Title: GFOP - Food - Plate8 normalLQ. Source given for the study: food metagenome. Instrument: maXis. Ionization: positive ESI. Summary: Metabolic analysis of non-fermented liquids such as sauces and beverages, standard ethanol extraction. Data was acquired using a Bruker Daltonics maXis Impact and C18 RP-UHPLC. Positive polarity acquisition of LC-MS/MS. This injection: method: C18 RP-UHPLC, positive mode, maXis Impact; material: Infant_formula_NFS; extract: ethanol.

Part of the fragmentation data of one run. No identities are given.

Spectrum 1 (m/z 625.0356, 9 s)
| m/z | rel. int. |
|---|---|
| 622.0289 | 999 |
| 623.0314 | 175 |
| 540.0062 | 109 |
| 477.9897 | 42 |
| 558.0168 | 38 |
| 475.9933 | 23 |
| 455.9864 | 21 |

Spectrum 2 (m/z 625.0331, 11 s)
| m/z | rel. int. |
|---|---|
| 622.0294 | 999 |
| 623.0319 | 177 |
| 540.0067 | 101 |
| 477.9889 | 36 |
| 558.0168 | 34 |
| 475.9939 | 21 |

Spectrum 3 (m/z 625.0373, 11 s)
| m/z | rel. int. |
|---|---|
| 622.0291 | 999 |
| 623.0320 | 173 |
| 540.0062 | 101 |
| 477.9895 | 39 |
| 558.0165 | 35 |
| 475.9930 | 20 |

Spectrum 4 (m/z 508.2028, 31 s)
| m/z | rel. int. |
|---|---|
| 166.0861 | 999 |
| 120.0810 | 942 |
| 167.0902 | 105 |
| 121.0841 | 101 |
| 149.0572 | 56 |
| 91.0408 | 36 |
| 163.0586 | 32 |
| 145.0484 | 29 |

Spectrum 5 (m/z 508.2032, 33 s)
| m/z | rel. int. |
|---|---|
| 166.0865 | 999 |
| 120.0803 | 792 |
| 167.0908 | 100 |
| 121.0855 | 69 |
| 149.0606 | 61 |
| 163.0603 | 27 |

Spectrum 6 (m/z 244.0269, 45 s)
| m/z | rel. int. |
|---|---|
| 164.0709 | 999 |
| 162.0539 | 501 |
| 146.0603 | 228 |
| 149.0469 | 165 |
| 144.0456 | 143 |
| 147.0440 | 91 |
| 163.0649 | 85 |
| 136.0717 | 81 |
| 165.0737 | 76 |
| 121.0301 | 71 |
| 122.0611 | 66 |
| 119.0494 | 45 |
| 244.0241 | 41 |
| 150.0512 | 41 |

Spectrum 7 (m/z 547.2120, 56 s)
| m/z | rel. int. |
|---|---|
| 188.0704 | 999 |
| 205.0974 | 330 |
| 189.0715 | 116 |
| 146.0586 | 107 |
| 206.1004 | 38 |
| 159.0939 | 24 |
| 365.1021 | 21 |
| 366.1104 | 21 |

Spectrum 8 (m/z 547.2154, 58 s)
| m/z | rel. int. |
|---|---|
| 188.0705 | 999 |
| 205.0966 | 307 |
| 189.0730 | 143 |
| 146.0605 | 98 |
| 365.0992 | 44 |
| 206.1032 | 41 |
| 159.0924 | 34 |
| 118.0616 | 29 |
| 190.0742 | 24 |

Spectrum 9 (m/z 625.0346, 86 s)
| m/z | rel. int. |
|---|---|
| 622.0289 | 999 |
| 623.0315 | 173 |
| 540.0063 | 107 |
| 477.9896 | 39 |
| 558.0165 | 35 |
| 475.9933 | 22 |

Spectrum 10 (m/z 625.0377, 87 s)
| m/z | rel. int. |
|---|---|
| 622.0294 | 999 |
| 623.0316 | 178 |
| 540.0062 | 102 |
| 477.9901 | 39 |
| 558.0165 | 33 |
| 475.9940 | 22 |

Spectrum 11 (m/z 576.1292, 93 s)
| m/z | rel. int. |
|---|---|
| 254.0331 | 999 |
| 415.0811 | 814 |
| 272.0445 | 375 |
| 397.0691 | 357 |
| 236.0237 | 320 |
| 210.0439 | 294 |
| 345.1118 | 294 |
| 228.0538 | 216 |
| 416.0830 | 207 |
| 218.0110 | 190 |
| 327.0977 | 166 |
| 255.0365 | 143 |
| 192.0350 | 134 |
| 105.0342 | 110 |
| 371.0908 | 101 |
| 346.1147 | 101 |
| 398.0791 | 93 |
| 358.0577 | 77 |
| 353.0824 | 66 |
| 417.0844 | 64 |
| 237.0289 | 62 |
| 174.0203 | 48 |

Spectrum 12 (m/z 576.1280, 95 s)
| m/z | rel. int. |
|---|---|
| 415.0803 | 999 |
| 254.0336 | 994 |
| 272.0432 | 389 |
| 397.0699 | 338 |
| 228.0527 | 310 |
| 236.0246 | 310 |
| 210.0442 | 293 |
| 327.1016 | 243 |
| 371.0914 | 228 |
| 345.1126 | 226 |
| 416.0840 | 216 |
| 192.0324 | 190 |
| 255.0383 | 110 |
| 346.1130 | 89 |
| 218.0119 | 81 |
| 105.0357 | 76 |
| 398.0794 | 71 |
| 328.1065 | 57 |
| 237.0240 | 49 |
| 276.9946 | 47 |
| 417.0819 | 46 |
| 353.0789 | 41 |

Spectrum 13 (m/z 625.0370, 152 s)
| m/z | rel. int. |
|---|---|
| 622.0288 | 999 |
| 623.0316 | 173 |
| 540.0060 | 105 |
| 477.9887 | 38 |
| 558.0170 | 37 |
| 475.9944 | 25 |

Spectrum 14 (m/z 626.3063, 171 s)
| m/z | rel. int. |
|---|---|
| 623.0321 | 999 |
| 624.0343 | 286 |
| 541.0079 | 106 |
| 559.0209 | 53 |
| 622.0310 | 49 |
| 540.0101 | 41 |
| 478.9932 | 38 |
| 384.2726 | 32 |
| 477.9901 | 25 |
| 542.0109 | 22 |

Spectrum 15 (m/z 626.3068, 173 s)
| m/z | rel. int. |
|---|---|
| 623.0315 | 999 |
| 624.0343 | 277 |
| 541.0079 | 116 |
| 622.0307 | 52 |
| 559.0177 | 38 |
| 478.9909 | 35 |
| 540.0024 | 35 |
| 477.9919 | 23 |
| 456.9928 | 21 |
| 542.0110 | 20 |

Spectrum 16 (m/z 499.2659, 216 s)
| m/z | rel. int. |
|---|---|
| 497.2362 | 999 |
| 185.1671 | 102 |
| 419.1671 | 79 |
| 133.0629 | 76 |
| 324.1525 | 68 |
| 210.0880 | 54 |
| 496.2418 | 53 |
| 227.1025 | 44 |
| 213.1333 | 43 |
| 120.0800 | 42 |
| 315.1554 | 41 |
| 70.0685 | 37 |
| 199.1097 | 33 |
| 183.1487 | 32 |
| 497.1392 | 31 |
| 157.0987 | 31 |
| 237.1233 | 30 |
| 129.0620 | 30 |
| 213.1596 | 30 |

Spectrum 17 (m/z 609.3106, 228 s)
| m/z | rel. int. |
|---|---|
| 609.3091 | 999 |
| 365.1030 | 25 |
| 86.0976 | 19 |
| 215.1374 | 18 |

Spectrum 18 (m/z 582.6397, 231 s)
| m/z | rel. int. |
|---|---|
| 279.1332 | 999 |
| 129.1018 | 764 |
| 70.0662 | 133 |
| 280.1388 | 130 |
| 512.2795 | 129 |
| 260.1437 | 119 |
| 175.0916 | 102 |
| 256.1442 | 101 |
| 284.1419 | 98 |
| 513.2497 | 92 |
| 86.0983 | 81 |
| 127.0869 | 76 |
| 226.1560 | 68 |
| 216.0959 | 67 |
| 367.1709 | 65 |
| 558.0170 | 62 |
| 495.2555 | 59 |
| 385.1954 | 55 |
| 287.1306 | 49 |
| 130.0652 | 45 |
| 402.2190 | 43 |
| 428.2331 | 36 |

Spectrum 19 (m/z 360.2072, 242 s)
| m/z | rel. int. |
|---|---|
| 216.1218 | 999 |
| 202.1077 | 836 |
| 159.0625 | 682 |
| 240.1111 | 557 |
| 89.0605 | 512 |
| 203.1101 | 512 |
| 337.1699 | 468 |
| 145.0479 | 457 |
| 111.0426 | 450 |
| 115.0398 | 413 |
| 133.0831 | 391 |
| 217.1256 | 387 |
| 84.0810 | 376 |
| 87.0449 | 376 |
| 143.0951 | 354 |
| 155.0756 | 343 |
| 218.1299 | 280 |

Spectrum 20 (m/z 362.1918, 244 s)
| m/z | rel. int. |
|---|---|
| 362.1952 | 999 |

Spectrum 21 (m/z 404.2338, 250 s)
| m/z | rel. int. |
|---|---|
| 133.0873 | 999 |
| 277.0938 | 936 |
| 381.2014 | 779 |
| 89.0603 | 748 |
| 177.1124 | 678 |
| 321.1136 | 496 |
| 284.1390 | 490 |

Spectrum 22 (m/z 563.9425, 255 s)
| m/z | rel. int. |
|---|---|
| 188.0700 | 999 |
| 183.1480 | 465 |
| 146.0619 | 168 |
| 205.0937 | 153 |
| 159.0928 | 152 |
| 211.1440 | 152 |
| 133.0880 | 112 |
| 129.1016 | 103 |
| 184.1537 | 97 |
| 189.0732 | 91 |
| 70.0669 | 67 |
| 104.0531 | 67 |
| 171.1129 | 65 |
| 268.1640 | 61 |
| 274.1035 | 54 |
| 393.2183 | 53 |
| 130.0588 | 51 |
| 485.2348 | 48 |
| 318.1805 | 47 |
| 167.1190 | 46 |
| 239.1467 | 46 |
| 355.1970 | 45 |

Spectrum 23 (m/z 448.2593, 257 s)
| m/z | rel. int. |
|---|---|
| 445.2050 | 999 |
| 333.0753 | 449 |
| 136.0792 | 281 |
| 446.2031 | 250 |
| 89.0604 | 186 |
| 133.0848 | 151 |
| 173.1272 | 117 |
| 335.0962 | 109 |
| 277.0982 | 106 |

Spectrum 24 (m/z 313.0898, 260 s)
| m/z | rel. int. |
|---|---|
| 156.0763 | 999 |
| 156.0112 | 340 |
| 159.0658 | 194 |
| 311.0801 | 165 |
| 108.0462 | 165 |
| 313.0888 | 122 |
| 245.1048 | 119 |
| 218.0239 | 107 |
| 157.0784 | 95 |
| 99.0456 | 64 |
| 92.0484 | 63 |
| 141.0537 | 63 |
| 154.0645 | 62 |
| 181.0517 | 52 |
| 173.0602 | 51 |

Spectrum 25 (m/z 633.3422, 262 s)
| m/z | rel. int. |
|---|---|
| 633.3387 | 999 |
| 133.0853 | 224 |
| 630.3349 | 191 |
| 631.3384 | 101 |
| 630.8331 | 86 |
| 89.0612 | 72 |
| 219.1491 | 45 |
| 155.0705 | 43 |
| 177.1105 | 40 |
| 199.0938 | 38 |
| 131.0735 | 35 |
| 393.2061 | 34 |
| 287.1479 | 33 |
| 87.0461 | 30 |
| 349.1855 | 30 |
| 311.0799 | 30 |
| 137.0580 | 29 |
| 333.0638 | 28 |
| 325.1593 | 27 |
| 437.2377 | 27 |
| 195.1155 | 26 |
| 129.1038 | 26 |

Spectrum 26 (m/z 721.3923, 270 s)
| m/z | rel. int. |
|---|---|
| 721.3891 | 999 |
| 133.0857 | 196 |
| 718.3786 | 108 |
| 718.8764 | 87 |
| 177.1119 | 61 |
| 89.0612 | 49 |
| 481.2644 | 32 |
| 719.3878 | 31 |
| 305.1592 | 31 |
| 137.0610 | 24 |
| 525.2856 | 24 |
| 199.0965 | 23 |
| 437.2378 | 23 |
| 569.3191 | 22 |
| 719.8806 | 21 |
| 331.1734 | 20 |
| 287.1429 | 18 |
| 419.2257 | 15 |
| 173.0834 | 15 |
| 200.1025 | 15 |
| 133.0590 | 15 |
| 183.1537 | 15 |

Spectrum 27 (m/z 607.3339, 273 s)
| m/z | rel. int. |
|---|---|
| 230.1138 | 999 |
| 337.2246 | 251 |
| 365.2182 | 196 |
| 231.1145 | 158 |
| 217.1351 | 150 |
| 213.0861 | 148 |
| 155.0811 | 147 |
| 213.1575 | 141 |
| 185.1643 | 136 |
| 183.1485 | 125 |
| 136.0745 | 114 |
| 245.1289 | 107 |
| 594.3243 | 95 |
| 252.1313 | 93 |
| 338.2282 | 82 |
| 133.0627 | 76 |
| 399.2058 | 71 |
| 70.0657 | 68 |
| 366.2244 | 59 |
| 261.1232 | 55 |
| 376.2198 | 47 |
| 253.1368 | 45 |

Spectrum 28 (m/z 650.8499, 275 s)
| m/z | rel. int. |
|---|---|
| 230.1136 | 999 |
| 201.1239 | 378 |
| 337.2236 | 318 |
| 300.1909 | 263 |
| 365.2176 | 210 |
| 173.1282 | 185 |
| 594.3275 | 152 |
| 155.0825 | 109 |
| 183.1500 | 97 |
| 231.1183 | 96 |
| 213.0882 | 92 |
| 609.3397 | 89 |
| 217.1341 | 82 |
| 136.0762 | 81 |
| 133.0605 | 77 |
| 245.1288 | 76 |
| 338.2284 | 61 |
| 399.2046 | 58 |
| 366.2226 | 58 |
| 252.1338 | 55 |
| 595.3290 | 55 |
| 202.1254 | 48 |

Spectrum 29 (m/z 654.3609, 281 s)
| m/z | rel. int. |
|---|---|
| 247.1445 | 999 |
| 219.1491 | 972 |
| 120.0806 | 556 |
| 647.3517 | 342 |
| 346.2124 | 317 |
| 217.1331 | 267 |
| 227.1027 | 167 |
| 446.2411 | 167 |
| 248.1467 | 161 |
| 245.1285 | 153 |
| 446.7455 | 139 |
| 220.1516 | 137 |
| 648.3588 | 122 |
| 326.1723 | 106 |
| 175.1203 | 96 |
| 324.1809 | 92 |
| 347.2159 | 92 |
| 421.2523 | 81 |
| 417.2520 | 78 |
| 322.1865 | 69 |
| 630.3286 | 67 |
| 481.7576 | 59 |

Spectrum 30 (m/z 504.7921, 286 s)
| m/z | rel. int. |
|---|---|
| 136.0748 | 999 |
| 339.2025 | 527 |
| 183.1496 | 410 |
| 211.1438 | 283 |
| 120.0810 | 260 |
| 249.1598 | 245 |
| 227.1028 | 243 |
| 86.0973 | 171 |
| 166.0886 | 169 |
| 217.1333 | 169 |
| 199.1077 | 138 |
| 199.1433 | 136 |
| 101.0695 | 135 |
| 119.0483 | 106 |
| 171.1475 | 106 |
| 277.1560 | 102 |
| 228.1720 | 98 |
| 137.0789 | 96 |
| 502.2727 | 96 |
| 264.1370 | 93 |
| 340.2017 | 81 |
| 193.0946 | 78 |
